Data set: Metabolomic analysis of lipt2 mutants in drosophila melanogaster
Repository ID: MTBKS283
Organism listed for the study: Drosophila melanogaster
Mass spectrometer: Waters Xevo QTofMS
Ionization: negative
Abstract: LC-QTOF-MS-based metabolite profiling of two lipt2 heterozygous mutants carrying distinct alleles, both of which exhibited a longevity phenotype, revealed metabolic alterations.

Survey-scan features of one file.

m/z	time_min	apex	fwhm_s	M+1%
72.944	8.25	2.0e0	5	-
118.929	8.26	3.0e0	7	-
87.050	8.27	5.4e0	4	-
60.015	8.32	8.1e0	7	-
201.023	8.33	6.1e0	8	-
61.020	8.36	5.1e0	8	-
60.020	8.37	6.1e0	4	-
70.948	8.40	2.0e0	6	-
179.049	8.42	4.1e0	6	-
72.943	8.44	3.0e0	7	-
529.940	8.46	4.1e0	3	-
208.998	8.46	3.1e0	6	-
505.977	8.48	6.1e0	7	-
240.969	8.49	1.0e1	8	-
418.954	8.49	1.0e1	6	-
634.913	8.49	5.1e0	6	-
60.016	8.50	8.0e0	8	-
61.020	8.50	4.1e0	7	-
506.971	8.51	1.3e1	7	-
182.981	8.53	4.1e0	4	-
605.940	8.55	4.1e0	6	-
128.005	8.56	6.1e0	8	-
154.085	8.56	4.1e0	6	-
157.998	8.58	9.1e0	6	-
102.954	8.60	6.1e0	6	-
188.976	8.61	1.3e1	6	-
128.956	8.61	1.0e1	3	-
60.016	8.63	8.1e0	4	-
299.008	8.64	7.1e0	5	-
61.016	8.64	4.1e0	15	-
188.971	8.68	1.1e1	8	-
158.986	8.68	4.1e0	3	-
60.020	8.69	8.1e0	5	-
192.957	8.70	5.1e0	5	-
159.060	8.72	3.0e0	5	-
201.021	8.74	6.1e0	6	-
120.038	8.74	2.0e0	5	-
114.056	8.76	3.0e0	8	-
128.957	8.77	1.1e1	6	-
105.017	8.77	6.0e0	7	-
111.082	8.79	7.1e0	5	-
173.085	8.82	3.0e0	2	-
70.949	8.83	1.0e1	6	-
242.965	8.83	9.1e0	5	-
72.941	8.83	5.1e0	6	-
159.059	8.83	3.0e0	3	-
349.187	8.84	1.3e1	5	-
256.120	8.84	3.0e0	8	-
194.114	8.84	3.0e0	11	-
618.914	8.85	1.3e1	5	-
589.942	8.85	1.2e1	6	-
567.915	8.85	1.1e1	6	-
101.019	8.85	8.3e0	3	-
133.013	8.85	7.1e0	5	-
171.071	8.85	6.1e0	5	-
629.916	8.85	6.1e0	4	-
260.104	8.85	5.1e0	6	-
587.961	8.85	4.1e0	5	-
154.052	8.86	8.1e0	7	-
532.928	8.86	8.0e0	4	-
116.928	8.86	5.1e0	4	-
565.922	8.87	1.0e1	7	-
111.008	8.87	1.0e1	4	-
173.009	8.87	7.1e0	4	-
184.985	8.87	4.1e0	6	-
519.166	8.87	4.0e0	6	-
78.958	8.89	1.5e1	5	-
175.092	8.90	6.1e0	6	-
778.450	8.91	1.4e1	9	-
314.218	8.91	3.0e0	4	-
129.093	8.92	5.1e0	8	-
96.964	8.93	9.2e0	4	-
537.436	8.93	4.1e0	10	-
188.058	8.93	2.0e0	4	-
157.990	8.96	4.1e0	4	-
88.988	8.96	4.1e0	4	-
551.914	8.96	2.0e0	6	-
112.983	8.97	1.1e1	3	-
544.952	8.97	8.1e0	11	-
144.900	8.97	2.0e0	6	-
172.836	8.98	7.1e0	10	-
142.972	8.99	1.2e1	4	-
70.945	8.99	9.9e0	3	-
525.470	8.99	5.1e0	3	-
83.022	8.99	2.0e0	7	-
589.944	9.00	1.5e1	4	-
60.018	9.00	8.7e0	15	-
155.070	9.02	1.0e1	3	-
170.833	9.04	8.1e0	6	-
130.952	9.04	2.0e0	4	-
162.985	9.05	4.1e0	5	-
179.056	9.05	3.0e0	6	-
157.087	9.06	1.0e1	17	-
89.024	9.06	1.0e1	17	-
143.023	9.06	7.1e0	6	-
61.017	9.06	4.1e0	5	-
72.945	9.06	4.1e0	3	-
87.044	9.06	3.0e0	4	-
242.971	9.09	5.1e0	6	-
142.018	9.13	1.4e1	11	-
91.004	9.13	1.2e1	5	-
214.106	9.16	5.1e0	5	-
128.963	9.17	9.1e0	9	-
102.953	9.17	4.1e0	8	-
60.016	9.18	9.1e0	13	-
240.969	9.18	8.1e0	8	-
99.047	9.19	2.0e0	4	-
157.997	9.25	7.1e0	7	-
87.044	9.30	4.1e0	8	-
187.013	9.31	4.1e0	8	-
188.970	9.32	1.4e1	6	-
299.002	9.32	8.1e0	12	-
179.056	9.33	3.0e0	8	-
240.120	9.37	8.1e0	5	-
284.988	9.44	6.1e0	6	-
72.943	9.44	4.1e0	8	-
61.019	9.44	3.0e0	7	-
201.028	9.46	8.1e0	8	-
128.958	9.47	1.5e1	4	-
59.908	9.47	4.1e0	6	-
73.030	9.48	2.0e0	7	-
89.023	9.49	8.1e0	6	-
128.007	9.53	5.1e0	5	-
129.001	9.54	2.0e0	6	-
199.146	9.55	4.1e0	6	-
121.025	9.55	3.0e0	5	-
505.983	9.56	1.5e1	6	-
732.773	9.56	6.1e0	7	-
116.968	9.59	5.1e0	5	-
128.963	9.60	1.1e1	14	-
157.082	9.60	9.1e0	5	-
91.051	9.60	3.0e0	4	-
288.175	9.60	3.0e0	6	-
184.959	9.63	2.0e0	8	-
240.970	9.65	1.2e1	11	-
187.008	9.65	2.0e0	5	-
155.069	9.68	9.1e0	7	-
111.082	9.69	5.1e0	3	-
188.973	9.72	1.5e1	13	-
135.044	9.72	8.1e0	6	-
61.020	9.72	3.0e0	4	-
87.045	9.73	5.1e0	8	-
73.030	9.73	2.0e0	8	-
60.017	9.74	9.7e0	27	-
91.004	9.74	5.1e0	8	-
506.000	9.75	9.1e0	6	-
116.973	9.76	7.1e0	6	-
299.009	9.78	6.1e0	7	-
104.952	9.78	2.0e0	8	-
175.100	9.78	2.0e0	7	-
73.030	9.80	2.0e0	8	-
128.957	9.83	1.4e1	5	-
102.954	9.85	6.1e0	7	-
120.032	9.85	3.0e0	7	-
87.039	9.87	3.0e0	8	-
201.023	9.91	8.7e0	7	-
192.957	9.91	3.0e0	5	-
208.999	9.92	2.0e0	6	-
60.016	9.97	1.1e1	3	-
87.043	9.97	5.1e0	4	-
223.022	9.97	4.6e0	7	-
96.965	9.97	4.1e0	14	-
105.016	9.98	5.1e0	6	-
505.982	10.00	8.1e0	8	-
155.000	10.00	3.0e0	4	-
158.992	10.01	1.0e1	11	-
143.024	10.01	6.1e0	4	-
157.085	10.01	6.1e0	8	-
70.942	10.01	4.1e0	5	-
188.972	10.02	1.1e1	3	-
91.004	10.02	7.1e0	6	-
218.006	10.03	1.3e1	9	-
102.955	10.03	6.1e0	6	-
116.981	10.04	5.1e0	6	-
201.026	10.05	1.2e1	3	-
240.971	10.06	9.1e0	9	-
114.058	10.06	3.0e0	3	-
102.959	10.08	3.0e0	8	-
174.957	10.08	3.0e0	4	-
128.960	10.09	1.4e1	18	-
157.090	10.10	8.1e0	10	-
115.075	10.11	6.1e0	6	-
184.090	10.11	3.0e0	4	-
99.050	10.12	4.3e0	4	-
61.018	10.12	4.1e0	10	-
89.021	10.14	7.6e0	6	-
60.016	10.16	8.1e0	5	-
105.016	10.16	5.1e0	4	-
157.080	10.17	7.1e0	6	-
143.025	10.18	7.1e0	4	-
244.964	10.18	4.4e0	3	-
218.005	10.19	1.1e1	14	-
299.005	10.19	8.6e0	11	-
120.038	10.24	4.1e0	6	-
143.303	10.24	3.0e0	5	-
155.000	10.25	3.0e0	5	-
505.989	10.26	4.1e0	6	-
188.974	10.30	8.1e0	5	-
179.056	10.31	3.0e0	8	-
223.012	10.31	3.0e0	8	-
155.069	10.32	1.5e1	6	-
89.024	10.33	1.1e1	11	-
87.044	10.34	7.1e0	11	-
299.004	10.37	9.1e0	4	-
218.011	10.38	1.0e1	4	-
155.015	10.38	2.0e0	6	-
299.004	10.40	9.1e0	4	-
158.990	10.43	1.2e1	8	-
91.003	10.44	5.1e0	6	-
73.027	10.46	3.0e0	5	-
72.943	10.46	2.0e0	11	-
121.028	10.48	5.1e0	8	-
299.007	10.50	7.1e0	6	-
87.044	10.51	7.5e0	5	-
128.960	10.52	1.1e1	7	-
73.031	10.52	5.1e0	6	-
242.140	10.53	1.2e1	6	-
101.026	10.53	1.1e1	6	-
60.014	10.53	9.1e0	5	-
168.100	10.53	7.1e0	4	-
105.023	10.53	6.1e0	8	-
125.042	10.54	5.1e0	6	-
118.969	10.54	4.1e0	8	-
218.006	10.55	9.1e0	11	-
219.005	10.58	7.1e0	6	-
182.989	10.58	6.7e0	4	-
60.018	10.59	1.0e1	16	-
187.008	10.60	4.1e0	6	-
158.988	10.64	8.1e0	6	-
91.000	10.65	5.1e0	12	-
188.971	10.67	1.3e1	8	-
154.089	10.67	3.0e0	4	-
72.944	10.68	3.0e0	6	-
156.098	10.68	3.0e0	5	-
87.044	10.70	7.1e0	11	-
99.007	10.70	3.0e0	8	-
299.011	10.73	6.1e0	5	-
103.037	10.82	3.0e0	13	-
99.042	10.82	2.0e0	6	-
158.989	10.85	1.4e1	4	-
116.973	10.85	7.1e0	6	-
143.073	10.86	7.1e0	3	-
125.042	10.86	6.1e0	6	-
218.014	10.87	7.1e0	9	-
105.022	10.87	4.1e0	7	-
60.017	10.89	1.1e1	21	-
188.975	10.90	1.1e1	5	-
158.000	10.90	5.7e0	6	-
87.044	10.93	9.1e0	5	-
157.091	10.95	1.0e1	8	-
61.017	10.95	5.1e0	8	-
111.085	10.95	2.0e0	6	-
209.009	10.96	3.0e0	7	-
102.954	10.98	8.9e0	6	-
201.029	11.01	5.1e0	4	-
116.974	11.04	7.1e0	6	-
208.999	11.08	3.0e0	7	-
284.986	11.09	6.1e0	6	-
179.050	11.09	5.1e0	4	-
129.059	11.10	2.0e0	5	-
90.998	11.11	7.8e0	8	-
299.004	11.13	6.1e0	10	-
157.994	11.13	6.1e0	6	-
154.999	11.13	3.0e0	6	-
101.026	11.16	5.1e0	4	-
111.079	11.16	4.1e0	15	-
61.017	11.16	4.1e0	6	-
118.937	11.16	2.0e0	11	-
102.958	11.17	6.1e0	8	-
89.024	11.20	1.0e1	6	-
188.972	11.22	1.0e1	17	-
274.151	11.24	3.0e0	8	-
157.998	11.25	4.1e0	5	-
270.981	11.28	2.0e0	4	-
898.403	11.29	8.1e0	3	-
128.961	11.35	1.2e1	6	-
155.069	11.35	1.1e1	6	-
241.106	11.36	5.1e0	4	-
121.034	11.38	3.0e0	5	-
128.002	11.39	6.5e0	7	-
505.994	11.39	4.1e0	10	-
91.004	11.41	7.1e0	11	-
120.039	11.42	6.1e0	3	-
212.980	11.44	1.0e1	5	-
156.106	11.44	3.0e0	6	-
149.059	11.45	3.0e0	6	-
99.042	11.46	5.1e0	7	-
61.017	11.46	4.1e0	6	-
174.959	11.46	3.0e0	7	-
223.135	11.46	2.0e0	5	-
102.955	11.48	9.1e0	6	-
158.989	11.48	9.1e0	6	-
157.994	11.49	6.1e0	10	-
157.083	11.50	6.1e0	9	-
87.045	11.52	4.1e0	8	-
244.149	11.55	4.1e0	4	-
102.955	11.59	1.1e1	11	-
266.211	11.59	2.0e0	4	-
157.092	11.60	8.5e0	5	-
72.945	11.60	4.1e0	8	-
96.965	11.63	4.1e0	8	-
116.972	11.63	4.1e0	6	-
299.003	11.65	6.1e0	6	-
105.021	11.66	7.1e0	8	-
212.977	11.67	6.1e0	8	-
103.037	11.67	4.1e0	6	-
223.018	11.69	7.1e0	4	-
128.960	11.71	1.3e1	12	-
188.966	11.71	5.4e0	10	-
179.058	11.71	3.0e0	4	-
242.971	11.73	2.0e0	5	-
155.071	11.74	9.1e0	12	-
89.019	11.76	8.1e0	8	-
91.006	11.77	9.1e0	2	-
96.961	11.79	7.1e0	3	-
182.991	11.79	6.1e0	6	-
187.010	11.79	4.1e0	7	-
158.110	11.79	4.1e0	5	-
240.124	11.79	3.0e0	6	-
169.096	11.79	2.3e0	4	-
212.979	11.80	9.1e0	4	-
60.020	11.81	1.2e1	8	-
104.957	11.81	4.0e0	9	-
128.959	11.85	1.2e1	4	-
157.990	11.85	6.1e0	8	-
170.088	11.87	6.1e0	4	-
70.947	11.87	4.1e0	7	-
158.993	11.88	9.6e0	9	-
135.049	11.88	5.9e0	6	-
111.077	11.88	4.1e0	9	-
201.021	11.90	5.1e0	6	-
157.999	11.91	6.2e0	6	-
342.114	11.91	3.0e0	8	-
157.089	11.92	8.1e0	12	-
128.963	11.93	1.1e1	4	-
173.086	11.93	3.0e0	6	-
128.004	11.94	7.1e0	8	-
201.029	11.95	6.1e0	8	-
105.019	11.95	5.1e0	7	-
168.994	11.97	1.1e1	7	-
128.957	11.99	1.5e1	15	-
91.002	11.99	5.1e0	10	-
125.041	12.00	6.1e0	9	-
60.017	12.01	8.3e0	20	-
156.099	12.01	5.1e0	6	-
218.006	12.02	7.1e0	6	-
170.079	12.02	3.0e0	6	-
182.987	12.04	7.1e0	5	-
224.130	12.07	5.1e0	6	-
206.987	12.08	3.0e0	4	-
209.004	12.11	8.1e0	10	-
128.007	12.12	5.1e0	8	-
87.043	12.13	6.1e0	10	-
157.082	12.14	7.1e0	10	-
157.991	12.14	6.1e0	11	-
70.948	12.15	5.1e0	10	-
155.070	12.16	8.1e0	6	-
288.173	12.18	4.1e0	5	-
116.972	12.19	6.1e0	5	-
168.992	12.22	6.1e0	6	-
169.047	12.25	6.5e0	6	-
397.284	12.25	5.1e0	6	-
70.944	12.26	3.0e0	6	-
223.016	12.27	6.1e0	6	-
91.002	12.28	5.1e0	14	-
99.041	12.28	4.1e0	5	-
99.005	12.28	3.0e0	7	-
126.935	12.29	2.0e0	8	-
128.003	12.32	1.0e1	18	-
184.095	12.32	7.1e0	9	-
105.016	12.32	5.1e0	6	-
280.128	12.33	4.1e0	10	-
256.160	12.33	3.0e0	6	-
209.009	12.33	3.0e0	4	-
228.161	12.35	6.1e0	10	-
154.992	12.35	4.1e0	7	-
837.162	12.35	3.0e0	6	-
129.094	12.37	3.0e0	6	-
89.025	12.40	1.3e1	8	-
182.990	12.40	9.1e0	4	-
60.017	12.40	8.1e0	19	-
102.957	12.42	9.1e0	23	-
116.968	12.42	6.1e0	5	-
223.020	12.43	9.1e0	14	-
73.031	12.43	4.1e0	5	-
99.046	12.44	3.0e0	4	-
143.019	12.46	7.1e0	6	-
104.958	12.46	3.0e0	8	-
129.090	12.47	1.4e1	4	-
144.971	12.48	5.1e0	7	-
242.141	12.50	1.5e1	6	-
157.995	12.50	6.1e0	7	-
212.979	12.50	4.1e0	9	-
156.098	12.51	7.1e0	8	-
115.075	12.51	4.1e0	6	-
155.016	12.51	2.0e0	5	-
98.997	12.51	2.0e0	5	-
228.157	12.53	7.3e0	8	-
100.932	12.54	5.1e0	5	-
114.058	12.54	4.0e0	6	-
